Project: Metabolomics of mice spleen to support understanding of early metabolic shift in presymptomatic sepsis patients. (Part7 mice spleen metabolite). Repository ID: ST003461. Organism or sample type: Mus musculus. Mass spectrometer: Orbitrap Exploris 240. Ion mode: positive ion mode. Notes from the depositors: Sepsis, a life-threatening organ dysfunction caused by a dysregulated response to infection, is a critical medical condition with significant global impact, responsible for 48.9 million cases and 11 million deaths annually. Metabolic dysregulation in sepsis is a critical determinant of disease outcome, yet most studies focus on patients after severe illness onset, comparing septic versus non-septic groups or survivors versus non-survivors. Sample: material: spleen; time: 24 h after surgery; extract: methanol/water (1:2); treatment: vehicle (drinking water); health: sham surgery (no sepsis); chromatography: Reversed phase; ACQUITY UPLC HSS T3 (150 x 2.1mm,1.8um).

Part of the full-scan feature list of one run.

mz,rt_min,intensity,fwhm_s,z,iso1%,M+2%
768.040,5.74,2.5e6,3,-,-,-
959.798,5.74,2.3e6,3,2,80,-
960.049,5.74,2.2e6,4,1,10,-
599.677,5.74,2.2e6,3,3,100,-
72.081,5.74,2.1e6,3,-,-,-
778.250,5.74,2.0e6,3,-,-,-
783.845,5.74,1.9e6,3,-,-,-
768.441,5.74,1.8e6,3,-,-,-
783.644,5.74,1.5e6,3,-,-,-
268.127,5.74,1.4e6,3,-,-,-
225.121,5.74,1.4e6,3,-,-,-
784.045,5.74,1.3e6,3,-,-,-
229.118,5.74,1.2e6,3,-,-,-
959.547,5.74,1.1e6,3,1,83,-
767.839,5.74,1.1e6,3,-,-,-
778.853,5.74,1.1e6,3,-,-,-
768.643,5.74,9.9e5,3,-,-,-
784.246,5.74,7.7e5,3,-,-,-
317.161,5.74,7.4e5,3,-,-,-
104.071,5.74,7.1e5,3,-,-,-
783.445,5.74,6.5e5,3,1,59,-
972.812,5.74,6.5e5,3,-,-,-
972.560,5.74,6.4e5,3,2,77,-
654.029,5.74,5.1e5,3,3,147,-
228.134,5.74,5.0e5,3,-,-,-
346.197,5.74,3.6e5,3,-,-,-
475.746,5.74,3.6e5,3,-,-,-
212.092,5.74,2.9e5,3,-,-,-
442.267,5.75,2.6e6,3,2,44,-
883.527,5.75,2.5e6,3,2,94,-
442.518,5.75,2.3e6,3,-,-,-
384.772,5.75,1.7e6,3,2,42,-
373.281,5.75,5.9e5,4,-,-,-
630.351,5.75,5.1e5,3,3,91,-
652.709,5.75,4.8e5,5,3,148,-
308.158,5.75,4.5e5,3,-,-,-
535.328,5.75,3.5e5,3,-,-,-
416.287,5.75,3.4e5,3,-,-,-
963.552,5.75,3.0e5,3,-,-,-
456.762,5.75,2.9e5,4,2,55,-
607.327,5.76,2.2e6,3,3,90,-
596.681,5.76,1.9e6,3,3,76,-
666.550,5.76,1.6e6,3,3,75,-
666.717,5.76,1.4e6,3,-,-,-
65.484,5.76,1.3e6,3,-,-,-
582.299,5.76,1.2e6,3,1,24,-
804.055,5.76,1.2e6,3,-,-,-
606.992,5.76,1.2e6,3,-,-,-
65.522,5.76,1.2e6,3,-,-,-
788.451,5.76,1.2e6,3,-,-,-
804.255,5.76,9.8e5,3,-,-,-
788.651,5.76,9.0e5,3,1,15,-
802.662,5.76,8.9e5,3,-,-,-
810.643,5.76,8.4e5,3,-,-,-
803.855,5.76,8.1e5,3,-,-,-
810.443,5.76,7.8e5,3,-,-,-
810.844,5.76,6.5e5,3,-,-,-
666.384,5.76,6.3e5,3,-,-,-
788.852,5.76,5.4e5,3,-,-,-
614.654,5.76,5.4e5,3,3,98,-
443.019,5.76,5.1e5,3,-,-,-
802.863,5.76,4.6e5,4,-,-,-
803.064,5.76,4.3e5,3,-,-,-
233.095,5.76,4.1e5,2,-,-,-
425.222,5.76,4.1e5,3,2,40,-
811.044,5.76,4.1e5,4,-,-,-
88.852,5.76,3.8e5,3,-,-,-
485.236,5.76,3.8e5,3,-,-,-
647.836,5.76,3.7e5,3,2,57,-
88.874,5.76,3.6e5,3,-,-,-
804.657,5.76,3.6e5,3,-,-,-
88.896,5.76,3.5e5,3,-,-,-
811.243,5.76,3.1e5,3,-,-,-
495.268,5.76,3.1e5,3,-,-,-
494.264,5.76,2.8e5,3,-,-,-
614.318,5.76,2.6e5,3,-,-,-
281.150,5.77,2.5e6,3,1,15,-
162.076,5.77,9.9e5,3,-,-,-
788.249,5.77,9.2e5,3,-,-,-
804.456,5.77,8.3e5,3,-,-,-
275.124,5.77,8.0e5,3,-,-,-
667.052,5.77,7.4e5,3,-,-,-
283.127,5.77,7.3e5,3,-,-,-
788.048,5.77,5.1e5,3,-,-,-
346.223,5.77,4.6e5,3,-,-,-
802.262,5.77,4.4e5,3,-,-,-
311.124,5.77,3.8e5,3,-,-,-
466.751,5.77,3.4e5,3,-,-,-
360.870,5.77,2.8e5,3,-,-,-
595.325,5.78,1.6e6,3,2,61,-
412.219,5.78,6.5e5,3,-,-,-
567.294,5.78,5.0e5,3,2,58,-
393.225,5.78,4.9e5,3,-,-,-
360.213,5.78,4.6e5,2,-,-,-
358.172,5.78,2.7e5,3,-,-,-
282.142,5.79,1.4e6,4,-,-,-
242.100,5.79,1.3e6,3,-,-,-
373.208,5.79,6.4e5,3,-,-,-
487.275,5.79,3.9e5,2,-,-,-
290.171,5.79,3.5e5,3,-,-,-
571.315,5.79,3.2e5,5,2,55,-
259.105,5.80,2.1e6,3,1,11,-
473.240,5.80,1.6e6,3,-,-,-
240.079,5.80,1.1e6,3,-,-,-
404.229,5.80,9.4e5,3,1,24,-
333.156,5.80,8.3e5,3,-,-,-
643.341,5.80,5.1e5,3,-,-,-
269.159,5.80,4.5e5,5,-,-,-
242.076,5.80,4.0e5,3,-,-,-
373.256,5.80,4.0e5,3,-,-,-
352.187,5.80,3.0e5,4,-,-,-
460.751,5.81,8.1e5,3,2,60,-
379.197,5.81,5.9e5,3,-,-,-
927.545,5.81,4.1e5,3,-,-,-
384.115,5.81,4.1e5,3,-,-,-
104.053,5.81,3.1e5,3,-,-,-
420.234,5.81,2.9e5,3,-,-,-
544.235,5.81,2.7e5,3,-,-,-
388.219,5.81,2.7e5,3,-,-,-
136.076,5.82,1.7e6,3,-,-,-
400.198,5.82,1.0e6,5,1,23,-
218.079,5.82,8.9e5,3,-,-,-
137.060,5.82,8.4e5,3,-,-,-
464.275,5.82,5.3e5,3,-,-,-
414.253,5.82,5.2e5,3,2,45,-
636.338,5.82,4.2e5,3,3,84,-
228.121,5.82,3.7e5,3,-,-,-
569.084,5.82,3.5e5,3,-,-,-
626.026,5.82,3.4e5,3,-,-,-
357.747,5.82,3.1e5,6,-,-,-
331.198,5.82,3.0e5,3,-,-,-
464.527,5.82,2.9e5,3,-,-,-
782.653,5.84,2.5e6,3,-,-,-
782.854,5.84,1.7e6,3,-,-,-
782.052,5.84,1.6e6,3,1,54,-
404.193,5.84,1.6e6,3,1,22,-
297.144,5.84,1.5e6,3,-,-,-
143.118,5.84,1.3e6,3,-,-,-
468.275,5.84,8.1e5,4,2,44,-
211.105,5.84,6.9e5,3,-,-,-
288.192,5.84,5.4e5,5,-,-,-
705.392,5.84,4.8e5,3,3,108,-
652.212,5.84,4.8e5,3,-,-,-
666.116,5.84,3.7e5,3,-,-,-
460.279,5.84,3.5e5,6,-,-,-
758.109,5.84,3.5e5,3,3,142,-
696.715,5.84,3.4e5,3,3,96,-
652.045,5.84,3.1e5,3,3,115,-
171.113,5.84,3.0e5,3,-,-,-
568.833,5.84,2.8e5,3,-,-,-
666.366,5.84,2.7e5,3,-,-,-
247.129,5.85,2.2e6,3,-,-,-
431.219,5.85,1.8e6,3,2,51,-
245.090,5.85,1.1e6,3,-,-,-
254.094,5.85,7.4e5,3,-,-,-
308.158,5.85,6.3e5,5,-,-,-
545.953,5.85,5.8e5,3,3,79,-
919.045,5.85,4.9e5,3,2,80,-
300.155,5.85,3.9e5,3,-,-,-
398.228,5.85,3.4e5,4,-,-,-
384.716,5.85,2.6e5,5,2,53,-
425.239,5.86,1.5e6,3,-,-,-
802.461,5.86,1.2e6,3,-,-,-
802.662,5.86,1.2e6,3,-,-,-
802.863,5.86,9.1e5,3,-,-,-
303.064,5.86,8.5e5,3,-,-,-
204.136,5.86,8.0e5,3,-,-,-
459.190,5.86,7.3e5,2,-,-,-
241.095,5.86,7.3e5,3,-,-,-
886.845,5.86,6.6e5,3,3,135,-
853.161,5.86,6.5e5,3,3,130,-
803.064,5.86,6.1e5,3,-,-,-
595.345,5.86,5.7e5,3,2,57,-
104.071,5.86,5.6e5,3,-,-,-
802.261,5.86,5.2e5,3,1,70,-
665.635,5.86,3.0e5,3,-,-,-
488.258,5.86,2.8e5,3,-,-,-
217.118,5.86,2.8e5,3,-,-,-
510.291,5.86,2.7e5,3,-,-,-
642.044,5.87,2.4e6,3,3,79,-
185.128,5.87,1.8e6,3,-,-,-
274.176,5.87,1.1e6,3,-,-,-
401.287,5.87,5.4e5,3,-,-,-
320.164,5.87,3.9e5,3,-,-,-
459.748,5.87,3.1e5,3,-,-,-
737.397,5.87,2.9e5,3,-,-,-
435.281,5.88,9.2e5,2,-,-,-
502.257,5.88,7.4e5,3,2,51,-
290.171,5.88,5.9e5,2,-,-,-
531.775,5.88,4.8e5,3,-,-,-
300.217,5.88,4.4e5,3,-,-,-
655.465,5.88,3.7e5,3,-,-,-
235.111,5.88,3.7e5,3,-,-,-
187.144,5.88,2.7e5,3,-,-,-
255.131,5.89,1.9e6,3,-,-,-
384.772,5.89,1.5e6,3,2,42,-
306.145,5.89,1.3e6,3,-,-,-
215.139,5.89,6.3e5,3,-,-,-
256.850,5.89,5.9e5,2,-,-,-
312.153,5.89,3.2e5,3,-,-,-
